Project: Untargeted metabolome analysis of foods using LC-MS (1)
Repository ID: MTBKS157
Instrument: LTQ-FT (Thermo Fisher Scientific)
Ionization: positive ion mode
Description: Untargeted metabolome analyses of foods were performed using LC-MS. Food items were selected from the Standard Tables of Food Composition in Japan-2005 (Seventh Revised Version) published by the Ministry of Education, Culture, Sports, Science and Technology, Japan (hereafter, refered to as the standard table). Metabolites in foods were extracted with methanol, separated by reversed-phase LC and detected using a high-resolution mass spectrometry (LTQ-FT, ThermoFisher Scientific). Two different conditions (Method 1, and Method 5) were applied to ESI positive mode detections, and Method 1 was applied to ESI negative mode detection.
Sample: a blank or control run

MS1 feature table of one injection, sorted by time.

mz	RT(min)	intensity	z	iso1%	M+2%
271.209	80.00	5.1e3	1	22	-
552.462	80.03	4.9e3	-	-	-
1381.088	80.03	4.4e3	-	-	-
360.274	80.03	4.1e3	1	35	-
424.972	80.03	4.0e3	-	-	-
345.282	80.03	3.1e3	-	-	-
431.243	80.03	3.0e3	-	-	-
920.747	80.03	2.9e3	-	-	-
365.272	80.03	2.9e3	-	-	-
360.274	80.14	3.5e3	-	-	-
552.445	80.17	4.8e3	-	-	-
394.605	80.17	3.6e3	-	-	-
458.278	80.17	3.3e3	-	-	-
460.371	80.17	3.2e3	-	-	-
269.211	80.17	3.1e3	-	-	-
378.248	80.20	3.1e3	-	-	-
328.274	80.20	2.9e3	-	-	-
392.287	80.26	4.5e3	-	-	-
422.293	80.26	3.3e3	-	-	-
690.582	80.29	6.2e3	-	-	-
789.232	80.29	4.7e3	-	-	-
613.863	80.29	4.3e3	-	-	-
369.224	80.29	3.8e3	-	-	-
342.254	80.29	3.3e3	-	-	-
269.211	80.29	3.3e3	-	-	-
613.855	80.32	5.5e3	-	-	-
283.263	80.32	3.2e3	-	-	-
365.272	80.35	3.1e3	-	-	-
347.262	80.35	2.9e3	-	-	-
422.256	80.38	3.0e3	-	-	-
373.240	80.44	6.4e3	-	-	-
789.206	80.44	5.5e3	-	-	-
552.453	80.44	4.7e3	-	-	-
1381.081	80.44	4.0e3	-	-	-
394.613	80.44	3.8e3	-	-	-
424.966	80.44	3.5e3	-	-	-
345.282	80.47	3.4e3	-	-	-
269.211	80.47	3.2e3	-	-	-
502.231	80.47	3.1e3	-	-	-
789.215	80.49	5.5e3	-	-	-
424.971	80.49	4.2e3	-	-	-
458.278	80.49	3.4e3	-	-	-
690.582	80.52	6.3e3	-	-	-
613.853	80.52	6.0e3	-	-	-
440.267	80.52	5.0e3	-	-	-
399.253	80.52	4.3e3	-	-	-
342.254	80.52	3.4e3	-	-	-
424.983	80.52	3.2e3	-	-	-
394.619	80.52	3.2e3	-	-	-
295.227	80.55	3.5e3	-	-	-
198.185	80.55	3.2e3	-	-	-
460.379	80.55	3.2e3	-	-	-
297.242	80.58	6.4e3	-	-	-
392.287	80.61	3.9e3	-	-	-
351.214	80.67	4.0e3	-	-	-
690.539	80.67	3.9e3	-	-	-
613.816	80.67	3.7e3	-	-	-
613.801	80.67	3.1e3	-	-	-
345.281	80.67	3.0e3	-	-	-
369.224	80.67	2.9e3	-	-	-
378.285	80.70	3.8e3	-	-	-
445.222	80.70	3.1e3	-	-	-
313.237	80.70	2.9e3	-	-	-
613.844	80.73	6.6e3	-	-	-
690.589	80.76	4.7e3	-	-	-
613.861	80.76	4.4e3	-	-	-
789.246	80.76	3.4e3	-	-	-
295.226	80.78	2.9e3	-	-	-
332.279	80.81	3.4e3	-	-	-
390.267	80.81	2.9e3	1	30	-
341.247	80.84	4.2e3	-	-	-
355.230	80.84	4.0e3	-	-	-
424.977	80.84	4.0e3	-	-	-
360.274	80.87	4.4e3	-	-	-
394.607	80.87	3.5e3	-	-	-
283.263	80.87	3.0e3	-	-	-
613.826	80.90	5.8e3	-	-	-
413.233	80.90	4.3e3	-	-	-
345.282	80.90	3.0e3	-	-	-
295.227	80.90	2.9e3	-	-	-
390.303	80.93	5.3e3	-	-	-
690.561	80.96	6.6e3	-	-	-
424.965	80.96	3.4e3	-	-	-
297.242	80.99	6.6e3	-	-	-
369.224	80.99	3.6e3	-	-	-
789.234	81.02	5.0e3	-	-	-
360.274	81.02	4.0e3	-	-	-
342.254	81.02	3.8e3	1	14	-
281.247	81.02	2.9e3	-	-	-
249.206	81.05	4.5e3	-	-	-
332.279	81.05	3.7e3	-	-	-
392.287	81.05	3.6e3	-	-	-
357.245	81.10	3.8e3	-	-	-
552.476	81.13	4.5e3	-	-	-
424.983	81.13	4.0e3	-	-	-
394.627	81.13	3.9e3	-	-	-
345.282	81.13	3.2e3	-	-	-
329.232	81.13	3.1e3	-	-	-
502.252	81.13	3.1e3	-	-	-
392.287	81.19	4.5e3	-	-	-
351.214	81.19	3.4e3	-	-	-
297.242	81.22	6.3e3	-	-	-
342.254	81.22	3.5e3	-	-	-
369.224	81.25	3.5e3	-	-	-
283.263	81.25	3.2e3	1	20	-
378.212	81.25	2.9e3	-	-	-
690.551	81.28	6.6e3	-	-	-
613.826	81.28	6.2e3	-	-	-
789.194	81.28	4.7e3	-	-	-
552.446	81.28	4.0e3	-	-	-
424.961	81.28	3.0e3	-	-	-
460.374	81.28	2.9e3	-	-	-
512.273	81.31	2.9e3	-	-	-
355.229	81.37	2.9e3	-	-	-
789.220	81.43	5.5e3	-	-	-
552.459	81.43	5.2e3	-	-	-
332.279	81.43	4.4e3	-	-	-
378.285	81.43	4.1e3	-	-	-
394.614	81.43	4.0e3	-	-	-
342.254	81.43	4.0e3	-	-	-
424.970	81.43	3.7e3	-	-	-
1381.095	81.43	3.6e3	-	-	-
399.253	81.45	5.1e3	-	-	-
431.243	81.45	3.0e3	-	-	-
440.267	81.48	4.4e3	-	-	-
552.467	81.48	4.4e3	-	-	-
392.287	81.51	4.0e3	-	-	-
313.237	81.51	2.9e3	-	-	-
253.086	81.54	6.7e3	-	-	-
413.233	81.54	4.5e3	-	-	-
373.240	81.57	6.6e3	-	-	-
422.293	81.57	3.3e3	-	-	-
394.612	81.61	3.8e3	-	-	-
445.222	81.61	3.1e3	-	-	-
394.630	81.63	3.9e3	-	-	-
460.401	81.63	3.1e3	-	-	-
297.242	81.66	6.5e3	-	-	-
552.476	81.66	4.5e3	-	-	-
424.985	81.66	4.2e3	-	-	-
458.278	81.66	3.4e3	-	-	-
313.237	81.66	3.4e3	1	26	-
345.282	81.66	3.4e3	-	-	-
360.274	81.69	4.2e3	-	-	-
342.254	81.69	3.9e3	-	-	-
1381.127	81.72	3.5e3	-	-	-
351.214	81.72	3.3e3	-	-	-
355.230	81.72	3.2e3	-	-	-
332.279	81.82	4.9e3	-	-	-
392.287	81.82	3.9e3	-	-	-
269.211	81.82	3.3e3	-	-	-
328.248	81.82	3.1e3	-	-	-
552.466	81.85	4.4e3	-	-	-
394.622	81.85	4.2e3	-	-	-
424.978	81.85	4.1e3	-	-	-
690.542	81.88	6.0e3	-	-	-
613.817	81.88	5.6e3	-	-	-
369.224	81.88	3.2e3	-	-	-
422.292	81.88	3.0e3	-	-	-
378.285	81.91	4.1e3	-	-	-
313.237	81.94	3.7e3	-	-	-
378.248	81.97	3.5e3	-	-	-
552.439	82.00	4.7e3	-	-	-
424.956	82.00	4.3e3	-	-	-
394.603	82.00	4.2e3	-	-	-
198.185	82.00	3.4e3	-	-	-
460.368	82.00	3.4e3	-	-	-
789.204	82.03	5.4e3	-	-	-
399.253	82.03	4.9e3	-	-	-
552.447	82.03	4.8e3	-	-	-
424.962	82.03	3.8e3	-	-	-
394.608	82.03	3.5e3	-	-	-
431.243	82.03	3.2e3	-	-	-
422.293	82.03	3.1e3	-	-	-
460.374	82.03	2.9e3	-	-	-
295.226	82.03	2.9e3	-	-	-
351.214	82.06	3.2e3	-	-	-
375.366	82.09	3.8e3	-	-	-
342.254	82.09	3.6e3	-	-	-
377.291	82.09	2.9e3	-	-	-
690.583	82.12	6.2e3	-	-	-
613.850	82.12	6.2e3	-	-	-
424.980	82.12	3.2e3	-	-	-
269.211	82.15	3.3e3	-	-	-
355.230	82.15	3.1e3	-	-	-
249.206	82.18	4.0e3	-	-	-
613.869	82.18	3.7e3	-	-	-
283.263	82.18	3.4e3	-	-	-
253.086	82.21	6.1e3	1	21	-
342.253	82.21	3.8e3	-	-	-
394.618	82.21	3.7e3	-	-	-
313.237	82.21	3.1e3	-	-	-
460.384	82.21	2.9e3	-	-	-
613.841	82.24	6.8e3	-	-	-
789.219	82.24	4.9e3	-	-	-
552.459	82.24	4.3e3	-	-	-
424.970	82.24	3.6e3	-	-	-
369.224	82.24	3.1e3	-	-	-
283.263	82.27	3.2e3	-	-	-
392.287	82.30	3.6e3	-	-	-
552.465	82.36	4.5e3	-	-	-
422.256	82.36	3.1e3	-	-	-
394.623	82.36	2.9e3	-	-	-
789.225	82.40	4.5e3	-	-	-
269.211	82.40	3.7e3	-	-	-
315.093	82.40	3.2e3	-	-	-
351.214	82.40	3.0e3	-	-	-
424.975	82.43	4.3e3	-	-	-
360.274	82.43	3.9e3	-	-	-
460.389	82.43	3.2e3	-	-	-
613.860	82.46	6.1e3	-	-	-
345.282	82.46	3.7e3	-	-	-
329.232	82.46	3.2e3	-	-	-
413.233	82.55	5.2e3	-	-	-
458.278	82.55	4.0e3	-	-	-
431.243	82.55	3.8e3	-	-	-
283.263	82.55	3.5e3	1	25	-
479.848	82.55	3.0e3	-	-	-
373.240	82.58	6.1e3	-	-	-
1381.059	82.61	4.3e3	-	-	-
1381.038	82.64	3.5e3	-	-	-
249.206	82.67	3.6e3	-	-	-
283.263	82.67	2.9e3	-	-	-
690.530	82.70	5.7e3	-	-	-
613.803	82.70	5.4e3	-	-	-
789.188	82.70	5.2e3	-	-	-
195.101	82.70	4.5e3	-	-	-
424.955	82.70	3.7e3	-	-	-
552.424	82.70	3.6e3	-	-	-
394.602	82.70	3.4e3	-	-	-
281.247	82.70	3.4e3	-	-	-
395.301	82.70	3.0e3	-	-	-
328.274	82.70	2.9e3	-	-	-
313.237	82.73	4.0e3	-	-	-
392.287	82.73	3.2e3	-	-	-
311.221	82.76	6.7e3	-	-	-
394.612	82.76	3.3e3	-	-	-
269.211	82.76	3.2e3	-	-	-
342.254	82.79	5.2e3	-	-	-
789.201	82.79	5.1e3	-	-	-
357.245	82.82	3.4e3	-	-	-
195.101	82.86	5.0e3	-	-	-
552.448	82.86	4.7e3	-	-	-
424.963	82.86	3.7e3	-	-	-
281.247	82.86	3.4e3	-	-	-
342.254	82.89	5.8e3	-	-	-
394.607	82.89	3.8e3	-	-	-
460.376	82.89	3.0e3	-	-	-
413.233	82.92	5.2e3	-	-	-
195.102	82.95	3.9e3	-	-	-
422.293	82.95	3.7e3	-	-	-
552.456	82.98	4.8e3	-	-	-
351.214	82.98	3.4e3	-	-	-
552.431	83.01	3.2e3	-	-	-
313.237	83.01	3.0e3	1	35	-
332.279	83.04	6.1e3	-	-	-
253.086	83.04	5.3e3	1	19	-
249.206	83.04	4.1e3	-	-	-
345.282	83.04	3.5e3	-	-	-
382.246	83.04	3.4e3	-	-	-
431.243	83.07	3.2e3	-	-	-
378.212	83.10	4.4e3	-	-	-
552.441	83.13	5.2e3	-	-	-
424.958	83.13	4.0e3	-	-	-
399.253	83.16	6.2e3	-	-	-
360.274	83.16	4.1e3	-	-	-
313.237	83.16	3.3e3	-	-	-
323.240	83.16	3.0e3	-	-	-
283.263	83.19	3.4e3	-	-	-
311.221	83.22	6.6e3	-	-	-
281.247	83.22	3.3e3	-	-	-
424.969	83.32	3.4e3	-	-	-
313.237	83.35	4.2e3	-	-	-
345.282	83.35	3.1e3	-	-	-
424.970	83.38	3.6e3	-	-	-
458.277	83.38	3.6e3	-	-	-
342.254	83.41	5.1e3	-	-	-
394.603	83.44	4.1e3	-	-	-
253.086	83.47	4.7e3	-	-	-
392.287	83.50	3.9e3	-	-	-
460.369	83.50	3.1e3	-	-	-
351.214	83.50	2.9e3	-	-	-
789.179	83.54	5.4e3	-	-	-
552.428	83.54	4.9e3	-	-	-
424.950	83.54	3.7e3	-	-	-
373.240	83.57	4.6e3	-	-	-
283.263	83.57	3.3e3	-	-	-
458.278	83.60	3.5e3	-	-	-
351.214	83.60	3.2e3	-	-	-
552.418	83.60	3.0e3	-	-	-
281.247	83.63	3.7e3	-	-	-
422.257	83.63	3.1e3	-	-	-
431.243	83.66	3.5e3	-	-	-
789.209	83.70	5.2e3	-	-	-
424.968	83.70	3.9e3	-	-	-
394.613	83.70	3.7e3	-	-	-
369.224	83.70	3.1e3	-	-	-
460.381	83.70	2.9e3	-	-	-
552.455	83.73	4.9e3	-	-	-
281.247	83.76	4.3e3	-	-	-
378.285	83.76	3.2e3	-	-	-
198.185	83.76	3.0e3	-	-	-
690.549	83.79	6.6e3	-	-	-
323.240	83.82	2.9e3	-	-	-
690.576	83.88	5.7e3	-	-	-
394.617	83.88	3.4e3	-	-	-
1381.100	83.88	3.3e3	-	-	-
373.240	83.91	5.6e3	-	-	-
392.287	83.91	3.9e3	-	-	-
424.985	83.91	3.5e3	-	-	-
283.263	83.94	3.7e3	-	-	-
329.232	83.97	3.4e3	-	-	-
460.399	83.97	3.1e3	-	-	-
613.815	84.00	3.6e3	-	-	-
269.211	84.00	2.9e3	-	-	-
313.237	84.09	3.6e3	-	-	-
431.243	84.09	3.5e3	-	-	-
342.254	84.12	4.4e3	-	-	-
360.274	84.12	3.8e3	-	-	-
323.240	84.12	3.4e3	-	-	-
249.206	84.12	3.4e3	-	-	-
424.972	84.12	3.3e3	-	-	-
613.860	84.15	6.5e3	-	-	-
283.263	84.15	3.8e3	1	27	-
332.279	84.18	6.7e3	-	-	-
311.221	84.18	6.5e3	-	-	-
552.478	84.18	3.9e3	-	-	-
394.630	84.18	3.3e3	-	-	-
357.245	84.18	3.2e3	-	-	-
395.301	84.18	2.9e3	-	-	-
424.979	84.24	4.0e3	-	-	-
394.623	84.24	3.5e3	-	-	-
249.206	84.24	3.1e3	-	-	-
460.393	84.24	3.1e3	-	-	-
373.240	84.27	4.2e3	1	35	-
1381.115	84.27	4.1e3	-	-	-
253.086	84.30	5.0e3	-	-	-
285.224	84.30	4.4e3	-	-	-
690.555	84.30	3.7e3	-	-	-
613.828	84.30	3.5e3	-	-	-
422.257	84.30	3.0e3	-	-	-
613.842	84.33	6.3e3	-	-	-
313.237	84.36	3.7e3	-	-	-
328.274	84.39	3.4e3	-	-	-
343.266	84.42	5.9e3	-	-	-
552.470	84.42	4.6e3	-	-	-
269.211	84.45	3.0e3	-	-	-
323.240	84.48	4.4e3	-	-	-
458.278	84.48	4.3e3	-	-	-
378.248	84.48	3.0e3	-	-	-
394.627	84.51	3.8e3	-	-	-
345.282	84.54	4.3e3	-	-	-
285.224	84.57	4.8e3	-	-	-
342.254	84.57	4.5e3	-	-	-
613.844	84.60	6.0e3	-	-	-
552.451	84.63	5.0e3	-	-	-
394.612	84.63	3.6e3	-	-	-
460.378	84.63	2.9e3	-	-	-
373.240	84.66	5.6e3	-	-	-
323.240	84.66	5.3e3	-	-	-
541.108	84.66	2.9e3	-	-	-
558.134	84.69	6.2e3	1	41	28
789.232	84.69	5.3e3	-	-	-
392.287	84.69	3.9e3	-	-	-
285.224	84.69	3.6e3	1	28	-
351.214	84.72	3.4e3	-	-	-
283.263	84.75	3.8e3	-	-	-
281.247	84.75	3.8e3	-	-	-
690.593	84.81	6.7e3	-	-	-
613.863	84.81	6.6e3	-	-	-
552.478	84.81	4.0e3	-	-	-
424.984	84.81	3.2e3	-	-	-
390.303	84.84	3.5e3	1	29	-
314.269	84.84	3.0e3	-	-	-
325.210	84.87	3.0e3	-	-	-
413.233	84.90	4.7e3	-	-	-
408.314	84.90	3.3e3	-	-	-
394.614	84.94	3.6e3	-	-	-
378.248	84.94	3.0e3	-	-	-
613.838	84.97	6.8e3	-	-	-
789.214	84.97	5.2e3	-	-	-
552.456	84.97	4.3e3	-	-	-
424.968	84.97	3.7e3	-	-	-
313.237	85.00	3.8e3	-	-	-
323.240	85.07	3.6e3	-	-	-
343.266	85.14	6.4e3	-	-	-
381.243	85.14	6.3e3	1	24	-
283.263	85.14	4.3e3	-	-	-
360.274	85.14	3.2e3	-	-	-
789.243	85.17	5.1e3	-	-	-
394.628	85.17	4.1e3	-	-	-
249.206	85.17	4.1e3	-	-	-
424.984	85.17	4.0e3	-	-	-
313.237	85.17	3.7e3	-	-	-
390.303	85.17	3.1e3	-	-	-
460.397	85.17	3.0e3	-	-	-
311.221	85.20	5.7e3	-	-	-
281.247	85.20	4.0e3	-	-	-
392.287	85.23	4.5e3	-	-	-
424.992	85.23	4.2e3	-	-	-
613.857	85.26	6.8e3	-	-	-
